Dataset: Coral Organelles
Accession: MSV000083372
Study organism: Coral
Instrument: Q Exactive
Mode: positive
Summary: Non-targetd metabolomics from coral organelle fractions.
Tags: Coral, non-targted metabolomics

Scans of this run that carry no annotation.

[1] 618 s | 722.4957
135.0266  0.06
158.9659  0.07
163.0026  0.06
176.9925  0.08
226.9524  0.08
252.1273  0.08
259.9129  0.06
283.1544  0.06
295.1487  0.06
309.1637  0.06
383.1349  0.09
439.2095  0.08
452.1961  0.08
495.2667  0.25
551.3217  0.17
552.3414  0.10
571.0364  0.07
607.3796  0.08
608.3831  0.08
663.4446  0.14
664.4416  0.07
685.4362  1.00

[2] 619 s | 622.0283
175.0287  0.02
204.0627  0.02
232.0890  0.02
297.1357  0.02
331.9534  0.03
334.9299  0.02
351.9659  0.03
371.9684  0.02
393.9719  0.05
395.1903  0.02
413.9827  0.04
415.9760  0.04
455.9861  0.04
475.9973  0.05
477.9886  0.08
478.9894  0.02
494.0086  0.02
495.9932  0.03
540.0082  0.21
541.0083  0.02
558.0146  0.04
622.0342  1.00

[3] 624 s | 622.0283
186.9643  0.03
188.0072  0.02
206.9658  0.03
292.9198  0.03
311.9448  0.02
331.9506  0.04
333.9521  0.03
371.9736  0.02
378.1638  0.03
393.9652  0.03
395.1740  0.06
411.9784  0.02
413.9741  0.06
455.9850  0.06
475.9875  0.04
477.9266  0.02
477.9886  0.05
540.0073  0.22
558.0140  0.06
559.0234  0.03
560.5247  0.02
622.0294  1.00

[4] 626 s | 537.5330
281.2950  0.14
282.2776  1.00
283.2816  0.24
299.3028  0.13
300.3084  0.03

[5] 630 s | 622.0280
197.0774  0.02
246.9200  0.02
287.9391  0.03
331.9466  0.04
332.9587  0.03
333.0092  0.02
351.9549  0.04
378.1649  0.02
381.1778  0.03
393.9660  0.05
395.1815  0.02
413.9706  0.02
415.9660  0.02
455.9688  0.04
457.9749  0.03
475.9888  0.04
477.9866  0.07
540.0078  0.16
558.0261  0.07
559.5146  0.04
620.3893  0.02
622.0276  1.00

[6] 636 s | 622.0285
158.9647  0.03
175.0113  0.02
226.9511  0.03
270.9803  0.02
289.9488  0.03
290.9200  0.04
311.9492  0.02
347.9627  0.02
393.9697  0.11
395.1727  0.03
395.9679  0.03
413.9751  0.03
455.9858  0.05
475.9915  0.07
477.9437  0.02
477.9945  0.12
478.9800  0.03
539.9141  0.02
540.0104  0.23
540.9883  0.03
558.0113  0.07
622.0312  1.00

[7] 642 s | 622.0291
158.9586  0.04
170.0306  0.03
184.8847  0.04
186.9537  0.03
216.9271  0.03
226.9507  0.04
274.9277  0.03
288.9289  0.04
289.9483  0.04
331.9549  0.05
351.9633  0.04
353.9440  0.04
393.9660  0.08
413.9630  0.08
415.9638  0.05
416.9280  0.03
455.9412  0.03
477.9909  0.08
539.9402  0.03
539.9948  0.27
558.0200  0.10
622.0251  1.00

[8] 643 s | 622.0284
194.0525  0.02
206.9669  0.03
247.9307  0.02
269.9331  0.03
288.9386  0.03
291.9349  0.05
329.9610  0.04
331.9549  0.05
336.9573  0.02
381.1689  0.02
393.9686  0.05
407.1745  0.02
415.9251  0.03
415.9723  0.06
455.9806  0.05
476.0005  0.05
477.9849  0.10
496.2909  0.02
540.0080  0.18
541.0126  0.03
558.0172  0.11
622.0281  1.00

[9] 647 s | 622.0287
176.0719  0.05
191.0218  0.02
195.1052  0.03
226.9473  0.04
235.1301  0.03
247.9093  0.02
247.9303  0.04
257.0435  0.02
263.1134  0.02
269.0060  0.02
289.9388  0.05
290.9332  0.05
291.9283  0.04
325.0849  0.03
333.9438  0.04
393.9721  0.05
475.9889  0.03
477.9847  0.03
540.0048  0.20
541.0086  0.04
558.0254  0.06
622.0305  1.00

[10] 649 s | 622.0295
107.0002  0.02
126.0036  0.03
145.0241  0.03
163.0020  0.03
181.0844  0.03
205.0544  0.03
250.9179  0.03
254.9260  0.03
290.9338  0.03
331.9544  0.05
333.9487  0.03
351.9672  0.03
385.1743  0.03
393.9777  0.06
415.9722  0.05
455.9813  0.05
476.0161  0.07
477.9955  0.07
540.0077  0.29
541.0103  0.04
558.0354  0.04
622.0356  1.00

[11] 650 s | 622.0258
99.9935  0.21
132.9867  0.19
162.0487  0.18
175.0335  0.23
273.1575  0.22
289.9431  0.24
334.9304  0.19
373.9744  0.18
393.9826  0.30
413.9503  0.20
413.9871  0.18
415.9817  0.42
451.2554  0.20
456.0085  0.23
475.9973  0.42
478.0025  0.33
478.9997  0.18
539.9641  0.42
540.0090  1.00
556.0020  0.20
558.0311  0.48
619.3564  0.20

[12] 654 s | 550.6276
133.9790  0.05
176.0570  0.04
184.9712  0.06
193.9920  0.04
216.9179  0.05
222.8347  0.06
223.0964  0.07
231.0602  0.05
255.0961  0.04
263.0926  0.05
273.0285  0.05
296.2889  0.06
296.3351  0.05
315.9750  0.05
344.2271  0.04
366.1879  0.06
482.3447  0.06
550.6299  1.00

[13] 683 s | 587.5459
132.9908  0.06
175.0442  0.08
176.0702  0.13
177.0154  0.06
177.0532  0.07
195.0926  0.05
196.9809  0.08
201.0133  0.05
238.9832  0.07
245.0021  0.06
249.0410  0.06
261.0193  0.05
315.1833  0.13
341.1705  0.05
364.2433  0.05
364.9860  0.07
367.2087  0.05
404.9129  0.05
519.2542  0.07
583.9548  0.05
587.5419  1.00

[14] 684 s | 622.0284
120.9854  0.04
158.9625  0.09
175.0309  0.09
220.0704  0.05
226.9492  0.05
236.9967  0.05
247.1257  0.05
289.9402  0.07
323.0338  0.05
331.9478  0.05
337.1362  0.08
378.1880  0.05
393.9795  0.05
414.9455  0.05
415.9741  0.05
455.9874  0.08
457.9755  0.05
475.9904  0.06
477.9966  0.25
540.0114  0.17
558.0093  0.07
622.0339  1.00

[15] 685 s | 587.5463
133.9717  0.04
144.9278  0.06
154.0623  0.05
158.9632  0.10
178.0485  0.07
179.9689  0.05
189.0325  0.08
191.0142  0.04
201.0464  0.05
204.0589  0.04
211.0349  0.05
217.0424  0.06
226.9536  0.05
231.0551  0.05
287.0782  0.05
289.1528  0.04
315.1900  0.06
347.1578  0.05
385.1917  0.05
390.9207  0.05
541.9963  0.05
587.5531  1.00

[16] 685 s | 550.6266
158.9654  0.07
163.0748  0.08
175.0327  0.06
176.0664  0.06
179.0761  0.06
209.0155  0.06
238.9541  0.05
243.0678  0.11
255.1218  0.06
293.1341  0.05
298.1123  0.05
298.3399  0.11
298.9918  0.06
310.9972  0.07
343.2130  0.12
391.1446  0.06
411.0469  0.05
414.9852  0.07
529.0112  0.07
548.3378  0.06
550.6271  1.00

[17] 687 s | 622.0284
104.9939  0.03
158.0207  0.04
204.9764  0.05
217.0797  0.05
252.9604  0.04
285.9485  0.04
331.9483  0.05
333.9113  0.04
333.9485  0.04
351.9659  0.04
393.9557  0.04
393.9835  0.04
413.9865  0.04
475.9672  0.05
476.0043  0.04
477.9496  0.06
477.9952  0.07
538.9996  0.04
539.9997  0.13
541.0181  0.08
558.0148  0.05
622.0293  1.00

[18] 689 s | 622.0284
123.9410  0.04
176.0600  0.04
182.9687  0.04
194.9558  0.04
195.1050  0.04
226.9525  0.10
279.0963  0.04
281.1139  0.04
289.9423  0.06
305.1536  0.08
332.9412  0.04
351.2165  0.04
416.9523  0.07
455.9749  0.08
475.9856  0.04
477.3084  0.04
477.9895  0.08
540.0165  0.14
541.0076  0.05
558.0031  0.07
558.0374  0.05
622.0266  1.00

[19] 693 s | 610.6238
156.9878  0.04
175.9976  0.05
267.0979  0.05
269.0695  0.05
269.9906  0.05
281.2261  0.04
281.2886  0.16
282.2770  1.00
283.2791  0.23
293.1411  0.05
299.2651  0.05
299.3046  0.39
300.3079  0.11
309.3271  0.18
310.3056  0.74
311.2758  0.05
311.3161  0.20
327.1130  0.05
327.3374  0.27
328.3353  0.09
565.4877  0.05
565.5630  0.06

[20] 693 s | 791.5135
106.9496  0.06
121.0259  0.06
158.9632  0.33
193.0100  0.07
209.0001  0.07
214.1137  0.07
216.0996  0.06
217.0793  0.06
226.9192  0.06
226.9515  0.14
227.9601  0.08
231.0907  0.06
266.9879  0.06
328.0650  0.07
336.8436  0.08
389.2601  0.06
455.2491  0.07
587.4268  0.12
587.5470  1.00
588.5597  0.34
589.5569  0.14
619.0392  0.06

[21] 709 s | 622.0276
152.0634  0.06
158.9620  0.08
209.0781  0.08
213.0155  0.07
218.0882  0.06
226.9395  0.07
261.1108  0.06
289.9655  0.06
305.1414  0.06
309.9520  0.11
331.9562  0.09
333.9521  0.06
373.9699  0.06
393.9722  0.08
413.9782  0.08
415.9813  0.07
476.0029  0.06
477.9953  0.06
540.0136  0.22
556.9990  0.06
558.0150  0.15
622.0264  1.00

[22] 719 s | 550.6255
132.9919  0.06
140.9769  0.05
184.8938  0.08
189.0536  0.05
223.0933  0.06
245.0272  0.06
265.9544  0.05
288.9793  0.05
298.3428  0.06
321.1406  0.06
383.1038  0.05
550.6265  1.00

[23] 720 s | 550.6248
123.1187  0.06
135.0090  0.06
151.9890  0.05
175.0343  0.11
184.9750  0.05
217.9867  0.05
220.9360  0.05
237.1196  0.05
254.9794  0.05
257.9120  0.06
268.1920  0.05
291.1811  0.06
298.3468  0.15
305.1329  0.05
361.1998  0.05
365.9820  0.05
390.8047  0.05
408.9176  0.05
548.1879  0.05
550.6271  1.00

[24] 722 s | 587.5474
154.9637  0.05
158.9680  0.07
173.0173  0.06
175.0436  0.06
181.0812  0.05
184.8840  0.05
190.0505  0.05
200.9431  0.05
216.9170  0.08
226.9548  0.05
268.0703  0.05
280.9997  0.05
293.1636  0.05
315.1894  0.07
363.1855  0.05
434.0395  0.06
440.2906  0.06
585.4763  0.05
587.5471  1.00

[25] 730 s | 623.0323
168.0061  0.07
184.8908  0.09
204.9721  0.07
267.9394  0.08
269.9314  0.07
289.9504  0.06
291.9373  0.08
331.9579  0.18
351.9618  0.09
352.9378  0.08
353.9625  0.07
393.9598  0.16
413.9763  0.18
415.9700  0.18
455.9922  0.14
475.9983  0.18
476.9945  0.08
477.9845  0.45
540.0051  0.80
541.0078  0.21
558.0133  0.28
623.0331  1.00

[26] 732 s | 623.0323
158.9627  0.11
216.9243  0.11
226.9520  0.14
289.9400  0.08
329.9549  0.08
331.9531  0.19
351.9575  0.17
352.9452  0.12
393.9696  0.31
394.9676  0.08
395.9703  0.09
413.9745  0.14
415.9767  0.15
455.9869  0.18
457.9815  0.09
475.9944  0.17
477.9856  0.47
478.9838  0.08
540.0074  1.00
541.0082  0.22
558.0225  0.27
623.0288  0.86

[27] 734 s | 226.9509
95.0626  0.06
100.1107  0.07
107.0624  0.05
110.9529  0.05
114.1268  0.06
125.0639  0.08
125.0919  0.06
131.9374  0.07
132.0765  0.05
147.0761  0.06
148.0855  0.06
148.9558  0.09
149.0898  0.14
156.0793  0.06
184.2032  1.00
185.2079  0.05
186.0655  0.05
188.9564  0.05
189.1118  0.22
211.0908  0.05
213.1076  0.10
225.1139  0.09

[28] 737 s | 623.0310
289.9420  0.09
329.9563  0.07
331.9478  0.14
333.9556  0.05
351.9647  0.09
352.9446  0.07
373.9625  0.06
391.9803  0.05
393.9653  0.21
394.9646  0.05
411.9810  0.06
413.9750  0.09
415.9691  0.22
455.9877  0.26
457.9831  0.11
475.9935  0.19
477.9867  0.52
540.0041  1.00
541.0101  0.17
558.0150  0.37
559.0249  0.07
623.0311  0.78

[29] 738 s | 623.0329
289.9407  0.10
290.9330  0.07
291.9330  0.08
309.9525  0.06
311.9438  0.04
331.9510  0.11
351.9586  0.05
353.9543  0.07
373.9512  0.05
393.9712  0.16
413.9778  0.12
415.9726  0.12
416.9567  0.05
455.9830  0.22
457.9817  0.06
475.9947  0.13
477.9893  0.30
478.9762  0.05
540.0041  1.00
541.0031  0.12
558.0172  0.43
623.0321  0.70

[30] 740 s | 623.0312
204.9726  0.05
245.9353  0.05
269.9359  0.05
289.9400  0.09
290.9342  0.05
311.9419  0.07
329.9568  0.06
331.9482  0.09
351.9610  0.10
391.9656  0.05
393.9699  0.19
413.9747  0.17
415.9714  0.16
455.9845  0.21
457.9834  0.06
475.9927  0.22
477.9843  0.46
478.9847  0.05
540.0052  0.99
541.0067  0.10
558.0145  0.29
623.0278  1.00
